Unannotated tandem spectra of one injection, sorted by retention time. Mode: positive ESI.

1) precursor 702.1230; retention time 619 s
m/z | 90.9754 | 158.9608 | 184.0705 | 226.9473 | 362.9192 | 698.4751 | 698.9727 | 699.4934 | 699.9771 | 700.5052 | 702.1257
RelativeIntensity | 42 | 119 | 206 | 393 | 119 | 245 | 526 | 473 | 50 | 145 | 999

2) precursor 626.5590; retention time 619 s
m/z | 255.2287 | 269.2428 | 270.2477 | 283.2589 | 284.2594 | 297.2730 | 317.2022 | 373.2312 | 623.0182 | 624.0259 | 624.0793 | 624.4103 | 624.7449 | 626.5607
RelativeIntensity | 743 | 804 | 116 | 999 | 207 | 484 | 133 | 115 | 502 | 240 | 850 | 992 | 472 | 593

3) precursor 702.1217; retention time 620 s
m/z | 90.9761 | 158.9607 | 184.0704 | 226.9471 | 362.9238 | 683.1865 | 698.4763 | 698.9728 | 699.4822 | 699.9755 | 700.4283 | 700.5034 | 702.1240
RelativeIntensity | 99 | 131 | 182 | 486 | 74 | 41 | 229 | 484 | 377 | 58 | 45 | 244 | 999

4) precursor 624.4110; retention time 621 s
m/z | 255.2275 | 269.2431 | 283.2591 | 297.2733 | 477.9769 | 539.9936 | 622.0142 | 624.4097
RelativeIntensity | 55 | 88 | 87 | 40 | 46 | 105 | 999 | 126

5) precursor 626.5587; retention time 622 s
m/z | 226.9457 | 255.2267 | 269.2436 | 270.2466 | 283.2581 | 284.2621 | 297.2738 | 311.2895 | 623.0197 | 624.0195 | 624.0763 | 624.4112 | 624.7429 | 626.5593
RelativeIntensity | 102 | 336 | 519 | 100 | 609 | 154 | 299 | 65 | 321 | 114 | 837 | 999 | 559 | 357

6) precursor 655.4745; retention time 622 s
m/z | 158.9609 | 226.9440 | 269.2418 | 283.2616 | 309.2723 | 317.2038 | 318.2048 | 339.2844 | 373.2271 | 374.2295 | 652.5660 | 653.4263 | 653.7581 | 655.4753
RelativeIntensity | 36 | 29 | 34 | 25 | 28 | 149 | 33 | 39 | 66 | 32 | 35 | 269 | 261 | 999

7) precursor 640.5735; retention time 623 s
m/z | 255.2282 | 256.2327 | 283.2581 | 284.2611 | 311.2888 | 312.2902 | 638.7511 | 640.5735
RelativeIntensity | 356 | 58 | 999 | 198 | 292 | 81 | 201 | 362

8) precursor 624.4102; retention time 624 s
m/z | 269.2415 | 283.2587 | 477.9765 | 539.9948 | 622.0147 | 624.4105
RelativeIntensity | 65 | 63 | 40 | 111 | 999 | 150

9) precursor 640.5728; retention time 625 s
m/z | 255.2278 | 256.2307 | 283.2588 | 284.2607 | 311.2892 | 312.2914 | 638.7516 | 640.5747
RelativeIntensity | 374 | 66 | 999 | 208 | 364 | 79 | 101 | 361

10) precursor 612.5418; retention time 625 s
m/z | 227.2004 | 255.2287 | 256.2297 | 283.2581 | 284.2628 | 311.2913 | 609.3997 | 609.7355 | 610.0720 | 610.4025 | 610.7379 | 612.5394
RelativeIntensity | 58 | 939 | 174 | 999 | 151 | 90 | 810 | 961 | 533 | 268 | 98 | 404

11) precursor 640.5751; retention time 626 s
m/z | 255.2275 | 256.2307 | 283.2591 | 284.2609 | 311.2885 | 312.2928 | 638.7504 | 640.5732
RelativeIntensity | 340 | 85 | 999 | 205 | 321 | 88 | 61 | 310

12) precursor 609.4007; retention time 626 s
m/z | 129.9854 | 227.1997 | 255.2273 | 256.2322 | 283.2595 | 284.2635 | 311.2899 | 609.4006
RelativeIntensity | 22 | 42 | 431 | 62 | 500 | 49 | 31 | 999

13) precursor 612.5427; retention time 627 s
m/z | 255.2272 | 256.2314 | 283.2585 | 284.2613 | 311.2863 | 609.4014 | 609.7348 | 610.0694 | 610.4048 | 610.7362 | 612.5430
RelativeIntensity | 620 | 91 | 602 | 129 | 53 | 695 | 999 | 545 | 235 | 85 | 186

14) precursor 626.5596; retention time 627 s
m/z | 226.9475 | 255.2272 | 256.2336 | 269.2422 | 270.2484 | 283.2590 | 284.2597 | 297.2740 | 311.2904 | 623.0156 | 624.0746 | 624.4131 | 624.7434 | 626.5602
RelativeIntensity | 155 | 478 | 51 | 637 | 142 | 619 | 135 | 315 | 49 | 302 | 642 | 999 | 461 | 463

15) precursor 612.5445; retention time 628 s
m/z | 255.2280 | 256.2307 | 283.2593 | 284.2635 | 609.4010 | 609.7365 | 610.0711 | 610.4066 | 610.7386 | 612.5429
RelativeIntensity | 335 | 55 | 397 | 102 | 814 | 999 | 635 | 264 | 87 | 181

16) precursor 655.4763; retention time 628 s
m/z | 317.2071 | 318.2071 | 339.2838 | 373.2278 | 374.2333 | 653.0765 | 653.7675 | 655.4775
RelativeIntensity | 165 | 56 | 30 | 28 | 28 | 33 | 32 | 999

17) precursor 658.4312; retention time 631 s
m/z | 317.2095 | 318.2069 | 655.3397 | 655.4734 | 656.4806 | 658.4310
RelativeIntensity | 84 | 23 | 22 | 306 | 147 | 999

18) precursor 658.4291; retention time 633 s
m/z | 216.9175 | 226.9480 | 317.1989 | 339.2787 | 388.8434 | 655.4739 | 656.4807 | 656.5613 | 658.4316
RelativeIntensity | 16 | 22 | 19 | 16 | 16 | 71 | 36 | 21 | 999

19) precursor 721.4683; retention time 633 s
m/z | 90.9766 | 158.9615 | 226.9482 | 243.9395 | 673.0969 | 718.5168 | 719.5225 | 721.4719
RelativeIntensity | 80 | 65 | 194 | 71 | 52 | 172 | 160 | 999

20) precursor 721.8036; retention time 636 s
m/z | 158.9589 | 184.0713 | 226.9461 | 718.5297 | 719.5206 | 721.8047
RelativeIntensity | 67 | 54 | 169 | 121 | 124 | 999

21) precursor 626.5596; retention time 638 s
m/z | 216.9180 | 226.9491 | 241.2107 | 255.2271 | 269.2419 | 270.2462 | 283.2568 | 284.2616 | 297.2721 | 298.2729 | 540.9929 | 623.0176 | 624.0212 | 626.5566
RelativeIntensity | 188 | 228 | 142 | 713 | 808 | 179 | 999 | 193 | 446 | 105 | 93 | 562 | 203 | 623

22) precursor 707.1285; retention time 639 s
m/z | 129.9854 | 158.9587 | 184.0707 | 226.9468 | 265.9569 | 311.2896 | 707.1279
RelativeIntensity | 51 | 57 | 81 | 163 | 90 | 84 | 999

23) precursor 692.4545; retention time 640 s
m/z | 90.9754 | 158.9601 | 184.0715 | 216.9187 | 226.9483 | 265.9545 | 643.7448 | 692.4548
RelativeIntensity | 58 | 92 | 43 | 184 | 148 | 62 | 34 | 999

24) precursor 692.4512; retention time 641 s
m/z | 158.9615 | 184.0710 | 216.9176 | 226.9476 | 309.2706 | 311.2868 | 689.1716 | 689.4370 | 692.4543
RelativeIntensity | 55 | 60 | 68 | 172 | 30 | 34 | 36 | 36 | 999

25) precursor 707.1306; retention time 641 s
m/z | 129.9851 | 158.9608 | 184.0689 | 185.0760 | 226.9462 | 227.9501 | 265.9564 | 311.2867 | 707.1294
RelativeIntensity | 66 | 48 | 80 | 42 | 108 | 36 | 121 | 82 | 999

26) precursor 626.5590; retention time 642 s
m/z | 158.9625 | 216.9196 | 226.9483 | 255.2282 | 256.2325 | 269.2433 | 270.2457 | 283.2585 | 284.2595 | 297.2720 | 298.2792 | 623.0147 | 624.0203 | 626.5596
RelativeIntensity | 102 | 119 | 219 | 470 | 111 | 785 | 142 | 999 | 173 | 389 | 75 | 445 | 212 | 469

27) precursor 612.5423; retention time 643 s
m/z | 227.1989 | 255.2269 | 256.2310 | 283.2585 | 284.2613 | 311.2845 | 326.2984 | 609.4083 | 609.7332 | 610.4078 | 612.5433
RelativeIntensity | 71 | 999 | 184 | 924 | 204 | 84 | 74 | 194 | 170 | 48 | 396

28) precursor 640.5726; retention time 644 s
m/z | 255.2274 | 256.2312 | 283.2582 | 284.2612 | 311.2889 | 312.2919 | 640.5724
RelativeIntensity | 339 | 59 | 999 | 203 | 285 | 61 | 325

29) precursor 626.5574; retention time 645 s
m/z | 158.9599 | 216.9181 | 226.9487 | 255.2273 | 269.2416 | 270.2481 | 283.2575 | 284.2618 | 297.2725 | 298.2757 | 540.9951 | 623.0202 | 624.0193 | 626.5572
RelativeIntensity | 170 | 163 | 206 | 681 | 573 | 140 | 999 | 225 | 527 | 78 | 87 | 496 | 239 | 575

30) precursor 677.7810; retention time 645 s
m/z | 629.0801 | 677.7780
RelativeIntensity | 34 | 999

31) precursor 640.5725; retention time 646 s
m/z | 255.2277 | 256.2306 | 283.2582 | 284.2613 | 311.2883 | 312.2919 | 640.5734
RelativeIntensity | 328 | 63 | 999 | 211 | 318 | 74 | 327

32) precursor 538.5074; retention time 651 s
m/z | 129.9854 | 252.2647 | 264.2643 | 265.2670 | 282.2751
RelativeIntensity | 57 | 91 | 999 | 192 | 160

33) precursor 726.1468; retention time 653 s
m/z | 164.0048 | 184.0727 | 216.9191 | 226.9493 | 311.2886 | 681.4990 | 685.4174 | 690.2049 | 726.1442
RelativeIntensity | 60 | 106 | 132 | 156 | 104 | 76 | 73 | 62 | 999

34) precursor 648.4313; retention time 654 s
m/z | 158.9642 | 226.9466 | 265.9629 | 309.2786 | 438.2810 | 629.7421 | 648.4315
RelativeIntensity | 59 | 82 | 25 | 27 | 25 | 24 | 999

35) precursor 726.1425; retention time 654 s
m/z | 158.9621 | 184.0711 | 216.9175 | 226.9466 | 265.9594 | 311.2867 | 320.8588 | 726.1431
RelativeIntensity | 79 | 178 | 68 | 156 | 70 | 104 | 57 | 999

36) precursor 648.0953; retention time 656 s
m/z | 81.0330 | 90.9749 | 226.9477 | 563.3415 | 643.5698 | 645.6647 | 648.0958
RelativeIntensity | 20 | 24 | 98 | 22 | 20 | 21 | 999

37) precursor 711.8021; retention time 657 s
m/z | 216.9210 | 226.9496 | 311.2895 | 312.2885 | 325.2731 | 711.8026
RelativeIntensity | 50 | 76 | 233 | 44 | 53 | 999

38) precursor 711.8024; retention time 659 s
m/z | 129.9844 | 158.9637 | 226.9485 | 265.9575 | 311.2888 | 312.2977 | 325.2673 | 663.4421 | 711.8028
RelativeIntensity | 36 | 55 | 61 | 57 | 225 | 43 | 83 | 45 | 999

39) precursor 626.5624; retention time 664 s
m/z | 158.9633 | 216.9201 | 226.9473 | 255.2300 | 256.2315 | 269.2444 | 270.2493 | 283.2603 | 284.2617 | 297.2747 | 311.2934 | 623.0234 | 624.0248 | 626.5605
RelativeIntensity | 162 | 177 | 203 | 655 | 114 | 881 | 237 | 999 | 195 | 396 | 93 | 612 | 218 | 576

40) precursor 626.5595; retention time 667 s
m/z | 158.9629 | 216.9201 | 226.9492 | 255.2284 | 256.2300 | 269.2441 | 270.2481 | 283.2595 | 284.2611 | 297.2740 | 298.2787 | 623.0197 | 624.0250 | 626.5612
RelativeIntensity | 113 | 146 | 296 | 837 | 134 | 927 | 264 | 999 | 275 | 400 | 122 | 670 | 305 | 642

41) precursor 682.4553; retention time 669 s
m/z | 158.9636 | 226.9511 | 311.2957 | 679.4356 | 682.4548
RelativeIntensity | 51 | 77 | 58 | 43 | 999

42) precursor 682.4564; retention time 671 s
m/z | 216.9217 | 226.9487 | 311.2907 | 682.4563
RelativeIntensity | 45 | 154 | 75 | 999

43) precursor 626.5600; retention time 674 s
m/z | 158.9638 | 216.9205 | 226.9490 | 255.2270 | 256.2331 | 269.2451 | 270.2492 | 283.2610 | 284.2627 | 297.2732 | 311.2896 | 623.0228 | 624.0224 | 626.5611
RelativeIntensity | 109 | 106 | 262 | 382 | 150 | 734 | 176 | 999 | 146 | 365 | 102 | 570 | 208 | 419

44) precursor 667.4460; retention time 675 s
m/z | 90.9751 | 158.9630 | 226.9491 | 227.9496 | 281.2484 | 283.2597 | 284.2657 | 307.2620 | 309.2742 | 310.2766 | 311.2904 | 664.5717 | 665.5588 | 667.4454
RelativeIntensity | 32 | 152 | 231 | 26 | 48 | 303 | 37 | 26 | 293 | 58 | 61 | 37 | 32 | 999

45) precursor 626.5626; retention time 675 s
m/z | 158.9646 | 216.9209 | 226.9501 | 255.2281 | 256.2312 | 269.2444 | 270.2469 | 283.2603 | 284.2609 | 297.2741 | 352.8945 | 623.0211 | 624.0228 | 626.5636
RelativeIntensity | 103 | 199 | 260 | 606 | 111 | 646 | 190 | 999 | 157 | 365 | 66 | 644 | 236 | 418

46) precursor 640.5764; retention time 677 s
m/z | 255.2288 | 256.2315 | 283.2600 | 284.2643 | 311.2910 | 312.2951 | 640.5776
RelativeIntensity | 334 | 59 | 999 | 207 | 313 | 74 | 331

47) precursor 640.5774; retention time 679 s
m/z | 255.2294 | 283.2599 | 284.2635 | 311.2917 | 312.2946 | 640.5765
RelativeIntensity | 315 | 999 | 213 | 310 | 78 | 338

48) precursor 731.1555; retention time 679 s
m/z | 184.0723 | 226.9499 | 685.4254 | 686.4299 | 687.4330 | 688.4365 | 731.1476
RelativeIntensity | 66 | 59 | 67 | 999 | 617 | 115 | 99

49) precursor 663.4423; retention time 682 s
m/z | 158.9619 | 226.9509 | 309.2775 | 383.1371 | 439.1967 | 440.2032 | 495.2600 | 496.2623 | 551.3180 | 552.3278 | 607.3838 | 608.3829 | 609.3868 | 663.4406
RelativeIntensity | 144 | 156 | 63 | 72 | 266 | 93 | 999 | 342 | 770 | 274 | 578 | 190 | 62 | 204

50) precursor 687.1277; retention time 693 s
m/z | 226.9516 | 243.9425 | 265.9637 | 283.2620 | 685.4263 | 687.1320
RelativeIntensity | 97 | 47 | 80 | 49 | 573 | 999

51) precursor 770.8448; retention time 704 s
m/z | 90.9759 | 158.9645 | 184.0725 | 226.9497 | 228.9541 | 265.9631 | 294.9362 | 362.9234 | 430.9113
RelativeIntensity | 50 | 69 | 170 | 999 | 44 | 88 | 102 | 299 | 91

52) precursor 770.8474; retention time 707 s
m/z | 158.9633 | 184.0722 | 226.9507 | 265.9601 | 294.9367 | 362.9212 | 430.9151
RelativeIntensity | 121 | 126 | 999 | 51 | 101 | 179 | 100

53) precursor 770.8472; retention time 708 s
m/z | 90.9767 | 158.9633 | 184.0734 | 226.9512 | 265.9624 | 294.9397 | 362.9219 | 430.9101
RelativeIntensity | 45 | 89 | 199 | 999 | 65 | 59 | 226 | 139

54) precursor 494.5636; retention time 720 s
m/z | 85.1025 | 90.9752 | 158.9633 | 226.9517 | 242.2851 | 270.3207 | 357.1462 | 492.5457 | 494.5648
RelativeIntensity | 17 | 69 | 160 | 102 | 24 | 30 | 18 | 133 | 999

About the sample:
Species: Mus musculus
MS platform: impact
Study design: Untargeted metabolomics of mouse reproductive tract tissue after vaginal colonization with GBS, Candida or Trichomonas. Tissues sampled are vagina, cervix and uterus at different days post colonization.
Preparation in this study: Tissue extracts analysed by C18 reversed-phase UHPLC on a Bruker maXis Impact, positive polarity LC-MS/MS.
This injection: material: uterus; treatment: GBS colonization; method: C18 RP-UHPLC positive maXis Impact
MassIVE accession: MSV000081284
